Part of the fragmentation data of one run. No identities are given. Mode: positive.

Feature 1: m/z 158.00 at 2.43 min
144.04;19, 143.49;6, 142.98;78,
138.95;22, 135.95;26, 134.94;18,
133.98;100, 126.48;25, 124.98;44,
120.94;19, 116.94;5, 116.93;15,
115.97;34, 104.94;24, 100.95;7,
90.23;21, 88.95;31, 64.92;24,
58.33;10

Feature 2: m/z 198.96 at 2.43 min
192.98;13, 177.96;17, 176.98;66,
175.99;17, 175.99;11, 175.98;20,
174.97;61, 168.92;16, 158.99;18,
158.97;19, 157.96;22, 156.97;44,
153.26;19, 143.95;15, 142.18;9,
140.96;22, 139.95;21, 139.93;14,
138.97;30, 138.95;100, 135.94;24,
131.97;17, 124.87;11, 123.83;17,
122.95;35, 122.80;17, 121.34;9,
120.95;15, 118.94;17, 116.93;16,
93.41;14, 66.49;23, 54.31;25

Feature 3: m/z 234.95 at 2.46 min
234.95;74, 232.96;38, 222.94;31,
218.93;34, 217.94;25, 216.94;100,
209.92;27, 208.92;26, 203.95;35,
200.93;70, 198.93;98, 194.95;24,
192.22;27, 191.95;26, 186.94;43,
185.95;36, 184.97;26, 184.67;31,
183.91;32, 178.00;36, 176.97;49,
172.88;31, 168.96;31, 168.91;45,
156.98;34, 148.95;38, 144.77;49,
138.97;35, 136.01;36, 135.49;34,
132.92;29, 131.35;27, 127.45;35,
122.33;34, 120.95;35, 71.89;37

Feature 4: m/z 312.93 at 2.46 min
312.93;49, 309.40;26, 296.91;24,
296.86;25, 294.97;26, 294.92;100,
290.90;59, 290.17;33, 284.90;25,
276.95;33, 276.91;77, 269.91;26,
261.92;32, 261.90;30, 260.91;37,
260.88;30, 258.89;91, 254.90;30,
247.88;37, 246.90;24, 242.92;39,
227.90;22, 225.91;33, 218.91;25,
210.88;29, 198.93;36, 186.90;28,
185.93;32, 182.77;30, 152.62;35,
151.50;22, 149.01;43, 141.01;29,
121.31;30, 68.28;39, 57.39;32

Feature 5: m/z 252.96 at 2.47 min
253.01;26, 252.95;21, 239.93;29,
237.95;18, 236.95;24, 235.95;24,
234.95;100, 233.92;27, 231.94;23,
229.92;26, 218.93;18, 216.97;17,
216.93;50, 208.93;31, 201.92;21,
200.98;21, 200.92;19, 199.83;18,
198.93;43, 197.91;21, 194.94;23,
194.91;21, 191.94;21, 180.93;83,
168.97;20, 168.93;18, 164.98;21,
158.68;25, 153.11;24, 117.77;21,
104.08;18, 98.90;21, 84.21;32,
64.79;19, 56.53;22, 49.75;22

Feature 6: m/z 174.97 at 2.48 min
174.97;72, 172.97;23, 168.97;21,
158.97;43, 158.57;9, 157.96;34,
157.00;23, 156.97;85, 154.98;21,
150.95;18, 144.37;22, 144.11;8,
142.98;25, 141.96;16, 141.15;10,
140.96;82, 139.24;11, 138.95;100,
134.94;23, 133.98;28, 127.94;26,
124.98;6, 122.95;48, 121.95;13,
120.95;38, 120.92;17, 118.97;17,
116.94;26, 116.06;20, 114.42;26,
106.96;29, 88.29;15, 86.41;12,
77.32;5, 74.44;15, 54.37;17

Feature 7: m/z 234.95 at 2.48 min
234.95;100, 218.98;21, 218.93;28,
217.94;28, 216.94;29, 209.25;24,
208.92;23, 205.72;13, 200.93;65,
199.27;15, 199.19;17, 198.94;72,
198.33;10, 182.94;50, 180.92;35,
178.93;32, 178.91;22, 175.94;47,
174.95;28, 168.98;24, 168.93;39,
166.92;45, 149.91;35, 142.99;39,
136.13;36, 118.67;39, 116.60;17,
113.87;14, 110.97;31, 96.94;39,
90.11;40, 88.95;29, 81.03;24,
80.65;19, 56.79;41, 48.60;40

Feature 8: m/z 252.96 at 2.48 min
252.95;32, 236.94;14, 235.95;28,
234.95;100, 234.88;14, 216.93;66,
214.96;14, 214.00;17, 211.93;16,
209.43;23, 208.92;15, 204.74;16,
201.95;16, 201.92;18, 200.94;32,
200.91;14, 199.92;21, 198.93;64,
186.93;21, 181.76;16, 180.92;25,
174.98;14, 165.92;15, 145.13;18,
138.97;18, 123.65;16, 120.90;16,
118.35;18, 116.89;18, 102.03;15,
94.19;15, 90.34;16, 77.48;20,
74.37;16, 69.04;14, 47.00;16

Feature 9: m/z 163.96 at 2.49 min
163.96;34, 156.96;19, 152.96;25,
151.91;23, 143.48;31, 142.99;31,
140.13;6, 140.03;42, 139.95;22,
136.95;50, 135.95;23, 134.94;25,
133.98;100, 125.94;28, 125.48;32,
124.97;56, 122.04;28, 120.94;21,
117.92;21, 117.77;21, 116.55;21,
115.97;38, 111.96;28, 105.65;25,
104.58;26, 97.96;44, 88.95;34,
56.80;52

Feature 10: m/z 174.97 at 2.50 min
174.97;100, 172.97;20, 161.06;20,
158.96;17, 156.96;59, 156.77;20,
155.96;28, 155.01;18, 154.94;20,
149.94;21, 144.97;17, 143.98;25,
142.98;38, 141.95;20, 140.96;45,
138.95;66, 134.95;23, 134.48;20,
133.98;20, 127.47;21, 125.96;17,
122.95;32, 120.96;69, 120.94;37,
118.94;17, 116.97;19, 116.94;18,
115.97;26, 106.96;16, 100.34;17,
92.44;18, 86.14;19, 70.67;20,
67.86;17, 62.19;18, 56.62;18

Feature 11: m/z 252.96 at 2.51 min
252.95;26, 239.94;14, 236.96;23,
235.94;18, 234.95;100, 232.96;16,
230.93;14, 226.52;15, 222.95;11,
217.93;26, 216.94;54, 208.93;15,
200.93;24, 199.92;12, 198.97;15,
198.93;57, 181.92;12, 178.93;12,
177.64;13, 176.93;15, 172.70;13,
158.93;11, 153.72;12, 149.91;13,
146.18;14, 141.51;11, 138.97;19,
134.94;11, 130.93;12, 120.97;11,
109.74;11, 105.61;15, 85.63;12,
82.56;15, 79.06;12, 52.79;15

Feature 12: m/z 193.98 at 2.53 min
188.98;21, 188.93;11, 175.97;45,
174.99;35, 171.98;21, 171.66;29,
171.01;39, 170.65;39, 164.92;48,
160.91;23, 158.97;46, 156.96;64,
154.98;58, 153.93;66, 152.95;33,
152.92;50, 150.47;42, 149.00;54,
146.02;39, 145.90;41, 140.96;41,
138.97;38, 138.64;22, 136.94;33,
135.95;25, 134.94;75, 131.00;47,
127.49;44, 124.97;44, 120.94;47,
118.96;48, 117.93;34, 116.93;100,
95.01;56, 65.83;32, 47.71;23

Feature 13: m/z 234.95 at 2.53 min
234.95;97, 232.97;19, 218.95;68,
218.92;61, 216.94;100, 214.92;47,
212.93;54, 210.91;36, 208.93;28,
200.92;50, 199.91;40, 198.93;73,
198.61;30, 196.59;33, 194.95;41,
194.63;29, 181.93;46, 176.97;53,
176.94;38, 174.98;46, 168.92;28,
166.33;39, 160.91;32, 152.96;60,
146.41;56, 142.91;34, 138.97;50,
136.97;47, 134.98;59, 134.95;24,
133.98;43, 125.47;56, 110.37;39,
83.57;38, 70.54;43, 63.36;43

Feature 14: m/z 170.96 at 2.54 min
170.96;41, 168.93;42, 164.46;55,
155.97;5, 154.96;56, 152.95;42,
145.95;25, 142.98;82, 136.94;73,
135.55;12, 134.94;100, 134.11;28,
126.97;32, 126.76;12, 125.97;54,
124.97;50, 116.93;83, 115.97;69,
107.97;47, 106.97;56, 106.88;49,
106.74;58, 97.96;45, 78.40;39

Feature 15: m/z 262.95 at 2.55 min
252.96;30, 247.79;21, 244.94;48,
240.05;32, 239.94;33, 236.94;39,
236.88;21, 235.95;37, 234.96;100,
232.96;27, 232.93;25, 229.91;30,
228.93;43, 227.92;78, 226.93;85,
220.93;23, 217.95;28, 216.94;83,
208.92;43, 206.92;29, 206.43;45,
205.87;39, 200.94;66, 198.94;87,
196.54;14, 194.91;30, 184.96;41,
182.94;47, 180.80;43, 176.90;38,
144.00;30, 121.14;25, 115.96;39,
112.62;28, 110.10;29, 90.25;13

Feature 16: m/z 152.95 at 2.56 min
152.95;77, 150.91;39, 134.94;50,
126.54;24, 117.54;23, 116.93;100,
95.06;19

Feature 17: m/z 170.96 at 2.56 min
170.96;48, 153.93;43, 152.95;26,
134.96;53, 134.94;100, 133.97;39,
125.97;35, 124.97;38, 117.02;32,
116.93;69, 116.47;50, 106.96;58,
105.35;48, 71.62;39, 64.74;34,
64.45;49, 51.14;36

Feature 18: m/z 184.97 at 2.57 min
172.96;18, 170.97;17, 166.95;15,
163.96;21, 158.98;15, 156.98;13,
154.96;18, 152.95;11, 151.98;22,
151.01;21, 144.54;12, 143.71;10,
142.98;49, 138.97;19, 138.95;11,
137.48;19, 137.44;17, 136.95;43,
134.97;19, 134.94;22, 134.48;23,
133.98;79, 127.94;17, 127.04;14,
125.48;21, 124.97;100, 122.97;13,
120.96;17, 117.48;19, 116.38;16,
106.97;22, 98.46;23, 97.96;47,
88.95;19, 64.72;21, 53.14;11

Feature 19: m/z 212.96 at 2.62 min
212.92;26, 207.52;22, 204.89;23,
176.98;21, 173.97;27, 172.97;30,
170.96;22, 168.92;31, 163.97;32,
156.45;22, 154.95;58, 152.95;28,
145.95;36, 145.13;14, 143.49;26,
143.07;13, 142.98;71, 138.92;22,
134.98;22, 134.94;32, 134.48;36,
133.98;100, 127.93;32, 124.97;36,
122.97;25, 122.95;19, 120.96;22,
116.93;27, 116.47;32, 115.97;36,
112.39;29, 106.97;34, 104.96;23,
97.99;29, 97.96;32, 55.65;22

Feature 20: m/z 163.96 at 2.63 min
163.96;54, 157.96;37, 156.96;44,
155.96;47, 144.98;57, 142.99;53,
138.95;26, 137.97;44, 137.95;18,
134.97;46, 134.95;34, 134.48;36,
134.21;13, 134.00;40, 133.98;100,
125.47;55, 124.97;56, 121.93;38,
120.94;32, 117.94;34, 116.93;40,
116.47;39, 115.97;65, 113.09;23,
110.57;30, 110.07;42, 107.46;10,
106.96;48, 105.79;40, 102.95;41,
99.32;25, 97.96;40, 88.97;4,
73.50;33, 65.26;38

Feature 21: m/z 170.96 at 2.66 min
155.15;18, 152.95;75, 142.98;42,
138.96;35, 135.94;14, 134.94;92,
133.98;49, 124.38;4, 120.94;26,
116.93;100, 115.97;39, 115.40;39,
106.96;47, 99.96;36, 97.96;37,
48.63;13, 47.41;36, 45.56;36

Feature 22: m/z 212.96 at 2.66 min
212.93;15, 195.90;19, 194.91;15,
192.98;19, 191.95;20, 174.97;19,
172.96;25, 170.97;22, 170.83;11,
170.28;15, 166.97;25, 163.96;23,
158.97;30, 157.95;20, 156.96;14,
152.91;15, 150.97;21, 148.98;25,
146.95;21, 142.98;26, 142.96;26,
138.95;23, 134.97;26, 134.94;57,
133.98;100, 126.90;21, 126.27;23,
125.97;23, 124.97;78, 116.93;42,
115.97;48, 107.96;23, 107.46;24,
106.96;29, 97.96;52, 88.95;21

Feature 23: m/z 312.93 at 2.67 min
312.91;39, 309.58;29, 296.92;39,
295.95;49, 295.92;25, 294.92;89,
288.88;34, 286.90;39, 285.90;40,
278.90;43, 277.92;30, 276.91;100,
269.92;42, 265.92;27, 264.92;32,
264.90;33, 263.90;40, 261.88;37,
260.91;27, 258.90;40, 245.87;39,
244.91;42, 243.88;43, 242.92;32,
229.89;42, 225.41;51, 223.93;28,
216.93;37, 195.08;39, 194.92;44,
192.96;58, 167.28;39, 158.92;34,
131.93;46, 107.03;50, 52.47;41

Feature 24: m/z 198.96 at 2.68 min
194.98;51, 192.98;28, 188.96;22,
176.98;31, 174.97;71, 174.49;31,
173.95;26, 158.97;44, 157.98;35,
157.96;25, 156.96;100, 152.95;31,
149.97;28, 148.49;20, 145.23;34,
140.96;32, 139.95;23, 138.95;29,
138.93;25, 134.94;25, 132.92;38,
131.32;23, 122.95;29, 120.96;50,
118.89;40, 117.51;24, 116.93;20,
115.33;28, 110.99;31, 106.99;20,
102.94;27, 97.93;22, 91.54;24,
62.17;29, 55.45;26, 48.77;23

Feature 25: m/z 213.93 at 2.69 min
200.93;47, 194.91;36, 192.44;48,
191.94;37, 173.93;37, 172.96;48,
170.96;46, 163.97;50, 156.96;40,
154.96;54, 152.96;97, 148.54;53,
147.01;50, 145.96;52, 140.97;48,
138.96;43, 136.94;42, 135.50;66,
134.94;45, 134.48;50, 133.98;55,
124.97;100, 118.93;50, 116.97;41,
116.47;52, 115.99;39, 115.97;74,
106.96;59, 104.96;39, 97.97;57,
89.95;43, 88.95;61, 79.14;46,
66.78;34, 52.21;45, 46.94;43

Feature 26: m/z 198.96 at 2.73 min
196.94;42, 194.92;30, 193.99;42,
176.98;81, 175.98;40, 174.97;95,
171.03;25, 158.98;51, 158.02;41,
157.97;45, 156.96;84, 155.02;34,
152.96;33, 144.91;34, 141.45;7,
140.96;56, 139.96;39, 138.95;100,
138.06;34, 135.94;36, 134.94;43,
132.90;36, 131.66;4, 129.97;27,
123.95;25, 120.95;41, 116.97;34,
116.93;30, 101.97;27, 97.91;29,
90.01;34

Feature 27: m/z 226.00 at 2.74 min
203.10;44, 200.94;40, 184.97;87,
178.93;35, 178.44;47, 174.99;100,
170.97;47, 160.93;44, 159.01;50,
156.98;27, 156.78;46, 152.92;51,
148.95;45, 146.97;60, 145.93;40,
138.96;48, 136.14;50, 132.91;29,
120.95;70, 116.93;30, 106.90;29,
106.38;42, 97.99;21, 93.68;46,
85.63;11, 68.87;43

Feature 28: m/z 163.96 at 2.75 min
163.96;31, 157.97;15, 156.96;20,
153.95;24, 152.95;19, 145.95;28,
145.24;15, 143.48;18, 142.98;56,
140.29;29, 138.95;54, 138.01;32,
136.47;20, 134.94;26, 133.98;100,
130.00;17, 127.00;23, 125.97;21,
125.48;22, 124.98;32, 122.02;19,
121.74;18, 120.94;25, 118.94;20,
116.93;22, 115.97;50, 106.96;64,
98.96;24, 98.46;32, 97.96;28,
95.94;31, 88.95;54, 76.38;24,
69.14;28, 49.32;20, 47.36;19

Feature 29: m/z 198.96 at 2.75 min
196.90;26, 194.91;25, 178.92;28,
176.99;32, 176.97;59, 175.98;33,
175.96;23, 174.98;100, 174.72;22,
166.93;33, 157.96;36, 156.97;78,
152.96;21, 146.02;31, 143.01;25,
141.95;24, 141.08;25, 140.96;48,
139.94;31, 139.32;30, 138.96;84,
134.95;26, 122.94;23, 120.95;26,
118.95;21, 116.93;25, 116.55;28,
92.72;28, 83.79;21, 81.40;21,
80.12;27, 76.51;19, 74.95;21,
74.53;27, 68.87;39, 58.47;23

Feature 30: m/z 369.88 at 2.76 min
369.88;36, 358.87;33, 357.88;34,
354.88;100, 336.88;30, 332.86;21,
318.86;26, 311.21;29, 306.86;22,
306.39;32, 292.90;30, 291.93;5,
291.40;7, 284.86;38, 281.11;16,
278.82;35, 263.89;41, 244.87;35,
235.36;16, 229.88;9, 223.88;22,
212.90;37, 202.94;15, 196.89;14,
186.92;23, 164.03;24, 152.95;27,
115.03;27, 66.22;27, 55.91;24

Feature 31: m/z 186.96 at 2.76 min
176.01;41, 174.46;59, 173.46;41,
170.97;27, 159.20;19, 156.94;31,
151.98;46, 144.98;53, 142.98;46,
138.97;50, 134.98;48, 134.94;36,
133.98;50, 131.91;51, 127.94;57,
122.95;25, 121.93;40, 121.00;31,
120.95;33, 116.93;39, 115.96;100,
114.88;45, 107.96;55, 107.46;40,
107.26;7, 107.24;13, 106.98;23,
104.97;36, 98.97;34, 98.87;5,
97.96;44, 97.54;25, 97.00;41,
96.92;21, 62.15;58

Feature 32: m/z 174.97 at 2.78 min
174.97;53, 172.97;12, 164.98;18,
158.97;29, 156.96;100, 154.94;13,
148.95;12, 143.05;14, 141.95;11,
140.96;36, 139.95;17, 138.98;12,
138.95;60, 138.46;12, 137.97;16,
134.98;15, 134.94;11, 133.98;15,
127.94;12, 126.65;14, 125.52;11,
124.98;43, 122.99;11, 122.95;19,
120.94;29, 120.92;11, 119.44;13,
116.94;13, 115.97;17, 107.46;16,
106.99;17, 96.46;15, 88.95;16,
74.18;10, 68.62;17, 67.15;13

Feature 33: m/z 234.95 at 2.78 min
234.99;47, 234.95;35, 223.94;55,
218.93;52, 217.14;16, 216.94;100,
212.91;36, 208.93;50, 200.93;32,
199.92;12, 198.93;68, 195.94;25,
195.26;42, 187.03;17, 186.95;47,
185.97;51, 183.92;60, 182.90;32,
181.92;47, 180.92;37, 178.91;36,
174.98;44, 168.92;38, 166.95;34,
150.91;44, 145.40;24, 142.25;43,
138.99;41, 138.96;51, 132.91;49,
119.89;34, 103.37;12, 97.64;44,
95.56;15, 79.81;50, 56.68;50

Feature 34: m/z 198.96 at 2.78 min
196.90;21, 192.99;23, 176.98;62,
175.98;16, 174.97;85, 170.96;21,
169.31;22, 163.96;20, 160.90;26,
159.97;25, 158.97;17, 157.97;24,
156.96;100, 152.95;39, 150.95;23,
150.57;17, 148.93;16, 146.96;19,
140.96;32, 140.94;15, 139.95;36,
138.95;71, 138.84;18, 136.43;22,
134.94;21, 125.48;22, 122.95;21,
120.95;54, 117.93;16, 117.64;13,
116.93;24, 113.07;22, 96.68;20,
83.66;22, 81.66;28, 73.57;14

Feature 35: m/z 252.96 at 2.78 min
252.97;31, 252.96;23, 235.95;24,
234.95;69, 232.93;11, 230.93;11,
223.92;13, 218.93;17, 216.94;100,
216.48;11, 200.93;13, 200.43;12,
198.93;46, 193.79;11, 189.15;12,
186.94;12, 186.05;12, 182.95;14,
180.92;25, 169.64;11, 154.93;16,
138.97;13, 132.90;11, 121.63;14,
120.64;15, 118.88;13, 116.21;15,
113.86;17, 110.09;13, 98.63;11,
92.41;12, 89.97;17, 79.20;12,
65.75;15, 64.05;11, 59.82;12

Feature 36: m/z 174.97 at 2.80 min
174.97;100, 170.96;35, 168.93;20,
163.96;22, 158.96;19, 156.96;100,
156.90;21, 154.13;19, 152.95;23,
148.95;23, 144.84;17, 143.98;19,
142.98;20, 140.97;20, 140.96;18,
139.79;18, 138.95;42, 137.46;24,
134.94;26, 134.27;18, 124.98;21,
122.95;33, 121.94;39, 120.54;23,
117.93;18, 117.00;17, 116.93;34,
109.44;24, 106.96;25, 106.07;20,
97.96;28, 97.10;22, 88.95;21,
87.91;23, 64.54;22, 50.82;19

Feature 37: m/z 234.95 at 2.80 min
234.96;100, 218.93;54, 216.94;63,
212.92;52, 208.97;21, 208.92;100,
204.94;44, 203.95;36, 200.93;74,
199.93;34, 199.91;47, 198.93;49,
186.93;40, 184.92;39, 182.92;54,
180.92;78, 175.94;38, 168.92;39,
166.89;47, 166.11;42, 165.90;47,
160.93;48, 156.98;43, 154.90;38,
150.97;41, 140.97;39, 132.91;32,
124.97;62, 122.97;33, 108.97;44,
91.54;43, 71.99;49, 68.43;57,
68.23;32, 65.11;40, 57.19;24

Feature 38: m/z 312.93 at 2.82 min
312.93;57, 300.39;58, 299.90;38,
296.93;79, 296.89;62, 295.92;33,
294.92;100, 290.91;48, 286.91;43,
278.91;79, 277.90;47, 263.91;55,
262.91;42, 261.89;47, 260.89;57,
259.91;34, 258.90;97, 255.88;34,
253.34;47, 244.91;37, 242.91;76,
238.87;48, 230.89;49, 228.89;44,
226.92;55, 225.90;41, 220.83;32,
214.36;31, 210.89;39, 200.93;52,
194.44;41, 187.01;38, 186.91;39,
136.86;57, 128.93;44, 122.20;42

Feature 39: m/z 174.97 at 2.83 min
174.97;99, 166.96;16, 164.97;13,
159.08;13, 158.96;13, 157.96;14,
156.98;27, 156.96;100, 154.99;14,
154.95;14, 152.95;17, 148.95;14,
142.99;17, 140.96;41, 138.96;56,
136.97;12, 136.94;17, 135.09;14,
134.94;16, 133.98;15, 128.00;15,
125.01;13, 122.95;25, 120.95;12,
120.92;13, 119.06;14, 115.97;17,
106.96;13, 106.21;14, 104.95;17,
98.63;12, 95.69;14, 93.03;11,
89.45;16, 88.76;11, 54.70;16

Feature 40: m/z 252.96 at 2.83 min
252.94;42, 235.96;23, 234.95;47,
234.55;24, 232.93;18, 226.43;29,
224.91;18, 218.93;19, 217.93;35,
216.94;100, 205.92;18, 200.94;33,
199.93;18, 198.93;79, 193.12;20,
183.94;20, 183.91;18, 180.92;41,
177.91;22, 176.91;19, 175.95;27,
168.92;23, 158.93;23, 157.17;17,
156.92;23, 140.91;22, 126.99;20,
126.61;19, 123.07;23, 122.03;23,
120.96;18, 114.81;20, 98.21;20,
96.94;17, 90.73;20, 78.59;18

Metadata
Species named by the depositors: Actinomyces
Acquired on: maXis
Title: ICBG Stuffs Upload
